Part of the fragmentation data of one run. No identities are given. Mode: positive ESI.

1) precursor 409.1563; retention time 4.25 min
n, m/z, Relative
1, 254.1963, 100
2, 142.0620, 85
3, 110.0438, 30
4, 129.0765, 22
5, 241.1390, 21
6, 120.0536, 16
7, 70.0305, 14
8, 84.0497, 11
9, 136.0511, 10
10, 226.1408, 10
11, 409.1553, 9
12, 345.1225, 8
13, 211.1249, 8
14, 84.0098, 8

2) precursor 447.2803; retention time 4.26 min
n, m/z, Relative
1, 254.1961, 100
2, 142.0624, 89
3, 255.2006, 27
4, 275.1267, 19
5, 143.0650, 8
6, 447.2802, 7
7, 70.0304, 6
8, 129.0763, 6
9, 110.0437, 5
10, 276.1279, 4
11, 120.0538, 4
12, 335.1503, 4
13, 256.2032, 3
14, 84.0484, 3

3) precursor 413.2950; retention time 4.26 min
n, m/z, Relative
1, 254.1967, 100
2, 142.0622, 74
3, 255.1987, 22
4, 144.0784, 20
5, 110.0440, 19
6, 241.1383, 18
7, 256.2119, 14
8, 120.0536, 13
9, 129.0784, 11
10, 84.0487, 8
11, 413.2915, 7
12, 70.0319, 5
13, 86.0652, 5
14, 126.0661, 5

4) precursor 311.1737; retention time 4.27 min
n, m/z, Relative
1, 209.0987, 100
2, 153.0311, 21
3, 191.0883, 15
4, 110.0428, 13
5, 210.1016, 13
6, 111.0154, 13
7, 237.0970, 12
8, 84.0497, 9
9, 181.1024, 9
10, 181.0298, 6
11, 86.0654, 6
12, 192.0911, 6
13, 195.0857, 5
14, 98.9467, 5

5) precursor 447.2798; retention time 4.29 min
n, m/z, Relative
1, 254.1960, 100
2, 142.0620, 97
3, 255.2008, 21
4, 275.1264, 19
5, 144.0788, 16
6, 129.0771, 14
7, 110.0430, 13
8, 143.0661, 11
9, 256.2129, 11
10, 84.0501, 8
11, 120.0523, 7
12, 447.2780, 7
13, 70.0324, 6
14, 86.0651, 4

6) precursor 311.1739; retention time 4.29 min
n, m/z, Relative
1, 209.0990, 100
2, 153.0316, 37
3, 191.0872, 19
4, 185.0514, 18
5, 210.1039, 17
6, 110.0439, 14
7, 237.0939, 12
8, 111.0156, 11
9, 181.1024, 10
10, 84.0508, 9
11, 98.9468, 9
12, 167.0371, 8
13, 163.0912, 8
14, 70.0308, 8

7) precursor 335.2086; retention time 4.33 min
n, m/z, Relative
1, 110.0435, 100
2, 136.0509, 65
3, 165.0336, 30
4, 84.0497, 28
5, 129.0769, 28
6, 120.0538, 27
7, 119.0229, 12
8, 335.2098, 12
9, 70.0308, 12
10, 292.9730, 12
11, 98.9469, 12
12, 244.1492, 11
13, 123.0179, 11
14, 130.0608, 11

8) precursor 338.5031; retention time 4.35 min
n, m/z, Relative
1, 110.0434, 100
2, 129.0763, 64
3, 136.0514, 54
4, 244.1490, 48
5, 165.0339, 32
6, 120.0539, 29
7, 84.0492, 28
8, 70.0325, 27
9, 292.9695, 25
10, 147.0901, 22
11, 130.0623, 20
12, 274.9621, 18
13, 167.0955, 13
14, 147.0182, 13

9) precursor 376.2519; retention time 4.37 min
n, m/z, Relative
1, 376.2516, 100
2, 302.1749, 41
3, 292.1899, 36
4, 209.1109, 26
5, 293.1753, 19
6, 275.1627, 18
7, 218.1119, 13
8, 303.1782, 8
9, 208.1269, 7
10, 126.0292, 5
11, 125.0450, 4
12, 294.1779, 4
13, 358.2405, 3
14, 210.1129, 3

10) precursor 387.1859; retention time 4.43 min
n, m/z, Relative
1, 174.9949, 100
2, 331.1189, 32
3, 275.0538, 16
4, 110.0428, 12
5, 227.0325, 11
6, 175.9978, 10
7, 231.0608, 8
8, 84.0502, 8
9, 332.1240, 7
10, 147.0913, 7
11, 70.0332, 6
12, 120.0539, 6
13, 193.0092, 4
14, 112.0609, 4

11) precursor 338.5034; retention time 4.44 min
n, m/z, Relative
1, 110.0436, 100
2, 244.1519, 28
3, 129.0770, 25
4, 147.0890, 23
5, 120.0534, 22
6, 70.0324, 20
7, 84.0498, 19
8, 292.9727, 17
9, 130.0605, 16
10, 231.1083, 11
11, 266.1461, 11
12, 155.0708, 10
13, 84.0135, 10
14, 93.0141, 9

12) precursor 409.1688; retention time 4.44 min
n, m/z, Relative
1, 409.1683, 100
2, 110.0433, 25
3, 129.0765, 20
4, 136.0508, 14
5, 120.0522, 12
6, 70.0329, 8
7, 345.1209, 8
8, 211.1243, 7
9, 197.1125, 7
10, 86.0653, 7
11, 138.0426, 6
12, 116.0433, 6
13, 231.1059, 6
14, 195.0679, 6

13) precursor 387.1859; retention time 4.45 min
n, m/z, Relative
1, 174.9942, 100
2, 331.1202, 44
3, 227.0290, 13
4, 275.0548, 12
5, 129.0778, 11
6, 175.9985, 11
7, 231.0632, 11
8, 110.0427, 9
9, 120.0545, 9
10, 84.0494, 8
11, 193.0059, 7
12, 112.0576, 6
13, 83.0176, 5
14, 86.0667, 5

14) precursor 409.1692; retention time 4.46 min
n, m/z, Relative
1, 409.1671, 100
2, 129.0770, 26
3, 110.0428, 21
4, 70.0323, 16
5, 195.0682, 16
6, 98.9472, 15
7, 120.0547, 13
8, 136.0522, 11
9, 339.1466, 11
10, 84.0492, 11
11, 345.1249, 10
12, 211.1254, 9
13, 327.1119, 8
14, 266.1532, 7

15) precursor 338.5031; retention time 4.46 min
n, m/z, Relative
1, 110.0434, 100
2, 70.0310, 26
3, 129.0769, 25
4, 244.1494, 23
5, 84.0495, 21
6, 292.9730, 21
7, 98.9464, 20
8, 147.0884, 20
9, 130.0616, 19
10, 120.0543, 16
11, 84.0125, 14
12, 274.9602, 12
13, 266.1462, 11
14, 226.1044, 10

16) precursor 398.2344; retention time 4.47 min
n, m/z, Relative
1, 398.2358, 100
2, 110.0435, 20
3, 120.0538, 18
4, 129.0768, 18
5, 70.0307, 13
6, 84.0495, 12
7, 130.9785, 10
8, 211.1312, 9
9, 127.0598, 8
10, 91.0235, 8
11, 115.0576, 8
12, 112.0600, 8
13, 136.0511, 7
14, 98.9450, 7

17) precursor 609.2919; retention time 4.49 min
n, m/z, Relative
1, 195.0684, 100
2, 119.0588, 60
3, 135.0557, 27
4, 196.0715, 12
5, 437.1880, 9
6, 120.0628, 6
7, 138.0409, 4
8, 107.0574, 4
9, 129.0291, 3
10, 281.1248, 3
11, 438.1887, 2
12, 147.0417, 2
13, 133.0385, 2
14, 136.0597, 2

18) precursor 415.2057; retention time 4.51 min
n, m/z, Relative
1, 119.0587, 100
2, 135.0555, 15
3, 120.0617, 10
4, 107.0572, 9
5, 91.0232, 6
6, 133.0397, 3
7, 105.0397, 2
8, 110.0431, 2
9, 136.0572, 2
10, 129.0751, 2
11, 117.0420, 2
12, 83.0176, 2
13, 84.9977, 1
14, 84.0487, 1

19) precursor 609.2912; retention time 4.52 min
n, m/z, Relative
1, 195.0688, 100
2, 119.0588, 51
3, 135.0560, 21
4, 196.0709, 13
5, 437.1897, 8
6, 120.0621, 7
7, 138.0412, 6
8, 107.0570, 4
9, 136.0591, 4
10, 129.0295, 3
11, 133.0380, 3
12, 415.2043, 3
13, 281.1248, 3
14, 438.1904, 2

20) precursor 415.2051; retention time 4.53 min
n, m/z, Relative
1, 119.0589, 100
2, 135.0539, 13
3, 120.0613, 13
4, 107.0578, 9
5, 110.0441, 9
6, 91.0244, 7
7, 129.0757, 6
8, 70.0317, 4
9, 117.0422, 4
10, 371.1994, 3
11, 133.0368, 3
12, 84.0497, 3
13, 103.0255, 3
14, 112.0571, 2

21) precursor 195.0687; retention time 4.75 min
n, m/z, Relative
1, 138.0418, 100
2, 110.0435, 28
3, 195.0684, 25
4, 123.0163, 17
5, 83.0288, 10
6, 154.0503, 4
7, 109.0131, 4
8, 98.0309, 4
9, 139.0455, 3
10, 70.0316, 3
11, 69.0119, 2
12, 111.0264, 1
13, 132.9324, 1
14, 150.9446, 1

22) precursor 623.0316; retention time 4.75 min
n, m/z, Relative
1, 540.0034, 100
2, 623.0317, 78
3, 477.9846, 39
4, 558.0147, 34
5, 475.9897, 26
6, 393.9633, 25
7, 455.9827, 21
8, 413.9713, 15
9, 331.9445, 13
10, 415.9660, 13
11, 541.0069, 11
12, 351.9507, 9
13, 289.9314, 7
14, 457.9800, 7

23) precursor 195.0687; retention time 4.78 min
n, m/z, Relative
1, 138.0415, 100
2, 110.0436, 27
3, 195.0688, 24
4, 123.0165, 15
5, 83.0289, 8
6, 109.0118, 5
7, 139.0441, 5
8, 154.0506, 5
9, 98.0307, 3
10, 70.0310, 3
11, 111.0271, 2
12, 69.0108, 2
13, 81.0124, 2
14, 124.0851, 2

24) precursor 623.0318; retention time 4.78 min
n, m/z, Relative
1, 540.0042, 100
2, 623.0313, 77
3, 477.9847, 39
4, 558.0151, 31
5, 393.9632, 25
6, 475.9902, 23
7, 455.9832, 20
8, 413.9697, 15
9, 331.9436, 14
10, 415.9656, 13
11, 541.0066, 10
12, 351.9514, 9
13, 289.9294, 7
14, 457.9792, 6

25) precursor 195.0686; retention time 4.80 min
n, m/z, Relative
1, 138.0416, 100
2, 195.0688, 30
3, 110.0435, 30
4, 123.0159, 16
5, 83.0288, 7
6, 70.0314, 5
7, 109.0111, 4
8, 139.0443, 4
9, 154.0518, 3
10, 69.0122, 3
11, 124.0867, 3
12, 98.0323, 2
13, 111.0443, 1
14, 108.0273, 1

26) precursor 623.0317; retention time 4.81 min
n, m/z, Relative
1, 540.0039, 100
2, 623.0311, 75
3, 477.9854, 39
4, 558.0153, 32
5, 393.9633, 23
6, 475.9896, 23
7, 455.9826, 20
8, 413.9704, 15
9, 415.9653, 14
10, 331.9439, 12
11, 351.9518, 10
12, 541.0051, 9
13, 289.9310, 8
14, 457.9767, 6

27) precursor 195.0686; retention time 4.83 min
n, m/z, Relative
1, 138.0416, 100
2, 110.0434, 25
3, 195.0691, 24
4, 123.0161, 18
5, 83.0288, 8
6, 109.0110, 5
7, 139.0440, 5
8, 154.0513, 3
9, 70.0318, 3
10, 124.0877, 3
11, 98.0318, 3
12, 97.0097, 2
13, 111.0274, 2
14, 69.0111, 1

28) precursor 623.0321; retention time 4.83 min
n, m/z, Relative
1, 540.0034, 100
2, 623.0314, 79
3, 477.9854, 36
4, 558.0151, 31
5, 393.9630, 26
6, 475.9904, 24
7, 455.9820, 20
8, 413.9698, 15
9, 415.9655, 14
10, 331.9451, 13
11, 541.0052, 9
12, 351.9538, 9
13, 457.9799, 8
14, 289.9297, 7

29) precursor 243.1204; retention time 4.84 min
n, m/z, Relative
1, 98.9457, 100
2, 116.9594, 56
3, 134.9723, 31
4, 154.0504, 19
5, 152.9832, 14
6, 120.0548, 13
7, 124.0617, 9
8, 110.0418, 6
9, 197.0736, 4
10, 85.0501, 4
11, 84.0503, 4

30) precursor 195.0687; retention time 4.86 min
n, m/z, Relative
1, 138.0416, 100
2, 110.0435, 28
3, 195.0685, 26
4, 123.0167, 18
5, 83.0287, 7
6, 154.0509, 5
7, 139.0427, 4
8, 98.0301, 4
9, 109.0118, 4
10, 111.0273, 3
11, 69.0100, 3
12, 70.0315, 2
13, 124.0844, 2
14, 111.0446, 1

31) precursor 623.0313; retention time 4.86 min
n, m/z, Relative
1, 540.0044, 100
2, 623.0313, 81
3, 477.9865, 37
4, 558.0151, 35
5, 393.9637, 25
6, 475.9897, 22
7, 455.9833, 22
8, 413.9707, 17
9, 415.9666, 14
10, 331.9437, 12
11, 541.0054, 10
12, 351.9508, 9
13, 289.9310, 8
14, 457.9810, 6

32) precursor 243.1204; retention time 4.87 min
n, m/z, Relative
1, 98.9459, 100
2, 116.9587, 47
3, 154.0520, 20
4, 134.9736, 19
5, 120.0544, 13
6, 152.9845, 11
7, 103.0254, 7
8, 98.0287, 6
9, 243.1215, 5
10, 110.0468, 4
11, 130.0392, 4
12, 71.9165, 4
13, 124.0619, 3
14, 102.9398, 3

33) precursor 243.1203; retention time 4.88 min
n, m/z, Relative
1, 98.9460, 100
2, 116.9589, 43
3, 134.9713, 30
4, 120.0537, 16
5, 152.9842, 8
6, 70.0316, 7
7, 154.0496, 6
8, 243.1198, 6
9, 172.0913, 4
10, 124.0605, 4
11, 84.0140, 4
12, 158.9724, 4
13, 120.9501, 4
14, 139.9765, 3

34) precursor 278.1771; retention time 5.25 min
n, m/z, Relative
1, 148.9996, 100
2, 191.0678, 18
3, 121.0006, 16
4, 150.0053, 9
5, 276.2558, 9
6, 218.0903, 8
7, 193.0796, 8
8, 278.1729, 8
9, 205.0851, 6
10, 203.0661, 6
11, 179.0609, 5
12, 105.0404, 5
13, 117.0431, 5
14, 129.0461, 5

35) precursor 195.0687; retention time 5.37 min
n, m/z, Relative
1, 138.0418, 100
2, 110.0433, 30
3, 195.0684, 27
4, 123.0165, 18
5, 83.0287, 10
6, 139.0449, 5
7, 109.0117, 5
8, 98.0310, 5
9, 154.0497, 3
10, 111.0267, 3
11, 70.0312, 3
12, 124.0857, 2
13, 69.0110, 2
14, 169.1125, 2

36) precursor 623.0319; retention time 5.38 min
n, m/z, Relative
1, 540.0042, 100
2, 623.0314, 76
3, 477.9843, 36
4, 558.0139, 32
5, 475.9894, 24
6, 393.9633, 23
7, 455.9833, 19
8, 413.9709, 15
9, 415.9666, 12
10, 331.9433, 12
11, 351.9489, 9
12, 289.9305, 9
13, 541.0063, 9
14, 457.9795, 7

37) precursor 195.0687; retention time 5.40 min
n, m/z, Relative
1, 138.0418, 100
2, 110.0435, 29
3, 195.0681, 24
4, 123.0165, 16
5, 83.0293, 11
6, 109.0111, 5
7, 98.0299, 4
8, 154.0516, 4
9, 69.0112, 3
10, 139.0429, 3
11, 124.0852, 3
12, 70.0323, 3
13, 81.0140, 2
14, 111.0274, 2

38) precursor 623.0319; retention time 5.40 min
n, m/z, Relative
1, 540.0041, 100
2, 623.0316, 67
3, 477.9858, 39
4, 558.0151, 31
5, 475.9900, 25
6, 393.9638, 24
7, 455.9829, 21
8, 331.9438, 16
9, 413.9713, 15
10, 415.9674, 15
11, 541.0073, 10
12, 351.9518, 9
13, 289.9315, 8
14, 457.9791, 7

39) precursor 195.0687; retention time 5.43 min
n, m/z, Relative
1, 138.0415, 100
2, 110.0434, 29
3, 195.0690, 26
4, 123.0168, 17
5, 83.0292, 8
6, 98.0304, 5
7, 109.0117, 4
8, 139.0439, 3
9, 154.0515, 3
10, 70.0321, 2
11, 69.0102, 2
12, 169.1107, 1
13, 136.0271, 1
14, 108.0277, 1

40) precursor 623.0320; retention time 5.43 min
n, m/z, Relative
1, 540.0036, 100
2, 623.0319, 79
3, 477.9854, 39
4, 558.0153, 32
5, 393.9634, 28
6, 475.9907, 24
7, 455.9835, 21
8, 413.9699, 16
9, 415.9660, 14
10, 331.9444, 13
11, 351.9520, 9
12, 541.0079, 9
13, 289.9306, 8
14, 457.9792, 7

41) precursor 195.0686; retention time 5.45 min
n, m/z, Relative
1, 138.0416, 100
2, 110.0433, 27
3, 195.0680, 24
4, 123.0162, 18
5, 83.0290, 9
6, 109.0120, 9
7, 154.0504, 6
8, 139.0439, 5
9, 69.0114, 4
10, 70.0316, 3
11, 124.0843, 3
12, 111.0462, 3
13, 98.0320, 3
14, 111.0266, 2

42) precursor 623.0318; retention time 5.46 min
n, m/z, Relative
1, 540.0035, 100
2, 623.0309, 74
3, 477.9856, 34
4, 558.0148, 29
5, 393.9635, 24
6, 475.9896, 23
7, 455.9836, 22
8, 331.9437, 15
9, 413.9697, 14
10, 415.9666, 14
11, 351.9499, 10
12, 541.0058, 9
13, 289.9306, 8
14, 457.9789, 7

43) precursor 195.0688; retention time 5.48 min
n, m/z, Relative
1, 138.0417, 100
2, 195.0684, 28
3, 110.0435, 26
4, 123.0169, 15
5, 83.0286, 10
6, 109.0119, 6
7, 98.0313, 6
8, 154.0510, 4
9, 139.0420, 4
10, 69.0115, 3
11, 70.0315, 3
12, 111.0453, 2
13, 111.0289, 2
14, 153.0427, 2

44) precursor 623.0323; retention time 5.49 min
n, m/z, Relative
1, 540.0040, 100
2, 623.0309, 85
3, 477.9854, 42
4, 558.0151, 36
5, 393.9640, 25
6, 475.9901, 24
7, 455.9817, 22
8, 413.9702, 16
9, 331.9440, 15
10, 415.9674, 15
11, 351.9505, 12
12, 541.0065, 8
13, 289.9312, 8
14, 457.9798, 6

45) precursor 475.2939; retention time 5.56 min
n, m/z, Relative
1, 251.0318, 100
2, 307.0985, 67
3, 363.1631, 39
4, 252.0361, 12
5, 364.1661, 12
6, 473.3424, 11
7, 104.9630, 11
8, 308.0993, 9
9, 128.9286, 7
10, 136.0584, 6
11, 147.0960, 5
12, 186.9767, 5
13, 143.0559, 4
14, 419.2314, 4

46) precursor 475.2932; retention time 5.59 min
n, m/z, Relative
1, 251.0321, 100
2, 307.0983, 73
3, 363.1630, 56
4, 252.0366, 15
5, 308.1000, 15
6, 364.1660, 15
7, 104.9633, 6
8, 186.9764, 5
9, 174.9942, 4
10, 147.0942, 3
11, 343.2130, 3
12, 129.0756, 3
13, 419.2349, 3
14, 128.9257, 3

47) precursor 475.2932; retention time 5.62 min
n, m/z, Relative
1, 251.0316, 100
2, 307.0976, 86
3, 363.1624, 57
4, 308.1009, 16
5, 364.1675, 15
6, 252.0363, 14
7, 419.2286, 5
8, 269.0455, 4
9, 104.9639, 3
10, 147.0918, 2
11, 253.0344, 2
12, 195.0662, 2
13, 365.1695, 2
14, 381.1743, 2

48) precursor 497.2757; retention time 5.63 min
n, m/z, Relative
1, 497.2765, 100
2, 441.2105, 28
3, 442.2196, 10
4, 235.0344, 5
5, 443.2186, 4
6, 385.1443, 4
7, 136.0507, 3
8, 495.2306, 3

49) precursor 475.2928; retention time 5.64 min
n, m/z, Relative
1, 251.0318, 100
2, 307.0977, 70
3, 363.1628, 47
4, 308.1021, 17
5, 364.1666, 14
6, 252.0356, 14
7, 269.0445, 3
8, 309.1065, 2
9, 147.0935, 2
10, 419.2251, 2
11, 104.9666, 2
12, 174.9956, 1
13, 253.0378, 1

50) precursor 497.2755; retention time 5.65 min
n, m/z, Relative
1, 497.2738, 100
2, 441.2125, 38
3, 442.2125, 11
4, 104.9652, 5
5, 385.1461, 5
6, 443.2175, 4
7, 268.9828, 3
8, 309.1046, 3

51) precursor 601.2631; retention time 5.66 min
n, m/z, Relative
1, 519.2576, 100
2, 520.2621, 37
3, 521.2649, 10
4, 128.9268, 2
5, 498.2810, 2
6, 230.9379, 2
7, 520.3450, 2
8, 104.9645, 2

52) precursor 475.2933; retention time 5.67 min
n, m/z, Relative
1, 251.0322, 100
2, 307.0979, 77
3, 363.1622, 52
4, 252.0364, 17
5, 308.1021, 16
6, 364.1656, 11
7, 325.1092, 3
8, 269.0456, 3
9, 104.9637, 2
10, 253.0370, 2
11, 365.1660, 2
12, 309.1025, 2
13, 419.2276, 2
14, 147.0939, 2

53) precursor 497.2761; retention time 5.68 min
n, m/z, Relative
1, 497.2749, 100
2, 441.2116, 44
3, 442.2114, 9
4, 104.9625, 6
5, 186.9741, 5
6, 385.1453, 4
7, 128.9256, 4
8, 84.0480, 3
9, 184.8660, 3

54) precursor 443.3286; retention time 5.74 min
n, m/z, Relative
1, 443.3272, 100
2, 283.2510, 12
3, 222.9472, 4
4, 340.3115, 4
5, 440.4084, 3
6, 141.0456, 3
7, 290.9526, 3

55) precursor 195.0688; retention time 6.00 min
n, m/z, Relative
1, 138.0417, 100
2, 195.0679, 28
3, 110.0439, 25
4, 123.0155, 16
5, 83.0295, 6
6, 154.0508, 5
7, 98.0312, 4
8, 139.0456, 3
9, 109.0128, 3
10, 111.0264, 3
11, 155.0608, 3
12, 81.0129, 2
13, 153.0435, 2
14, 70.0297, 2

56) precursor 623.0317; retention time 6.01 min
n, m/z, Relative
1, 540.0035, 100
2, 623.0316, 75
3, 477.9847, 37
4, 558.0150, 32
5, 475.9894, 23
6, 393.9632, 23
7, 455.9824, 19
8, 413.9721, 17
9, 331.9437, 13
10, 351.9509, 12
11, 415.9685, 12
12, 541.0059, 9
13, 289.9310, 7
14, 395.9579, 6

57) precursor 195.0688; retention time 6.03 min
n, m/z, Relative
1, 138.0414, 100
2, 110.0436, 25
3, 195.0686, 19
4, 123.0168, 15
5, 83.0287, 10
6, 109.0119, 5
7, 154.0505, 5
8, 70.0314, 4
9, 139.0450, 3
10, 98.0296, 3
11, 69.0108, 2
12, 68.0027, 1

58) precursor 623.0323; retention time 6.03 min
n, m/z, Relative
1, 540.0038, 100
2, 623.0309, 75
3, 477.9863, 40
4, 558.0151, 34
5, 393.9637, 26
6, 475.9899, 24
7, 455.9826, 20
8, 413.9700, 16
9, 331.9439, 13
10, 415.9672, 12
11, 351.9507, 11
12, 541.0052, 11
13, 289.9310, 8
14, 457.9792, 7

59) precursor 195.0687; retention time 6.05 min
n, m/z, Relative
1, 138.0414, 100
2, 110.0437, 25
3, 195.0686, 19
4, 123.0161, 16
5, 83.0291, 8
6, 154.0500, 5
7, 98.0295, 5
8, 109.0126, 4
9, 70.0314, 4
10, 69.0120, 2
11, 111.0280, 2
12, 169.1127, 2
13, 139.0469, 2
14, 111.0461, 1

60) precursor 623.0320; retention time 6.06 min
n, m/z, Relative
1, 540.0040, 100
2, 623.0320, 68
3, 477.9855, 33
4, 558.0144, 33
5, 393.9643, 26
6, 475.9889, 25
7, 455.9820, 19
8, 413.9707, 14
9, 415.9669, 14
10, 331.9442, 11
11, 541.0060, 9
12, 289.9321, 7
13, 457.9814, 7
14, 351.9507, 7

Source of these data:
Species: Paenibacillus
Mass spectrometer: impact HD
Preparation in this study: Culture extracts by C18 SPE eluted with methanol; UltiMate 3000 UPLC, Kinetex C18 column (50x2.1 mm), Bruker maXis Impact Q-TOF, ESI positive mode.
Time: 48 h
Material: bacterial culture extract
Medium: Nutrient Broth
Dataset: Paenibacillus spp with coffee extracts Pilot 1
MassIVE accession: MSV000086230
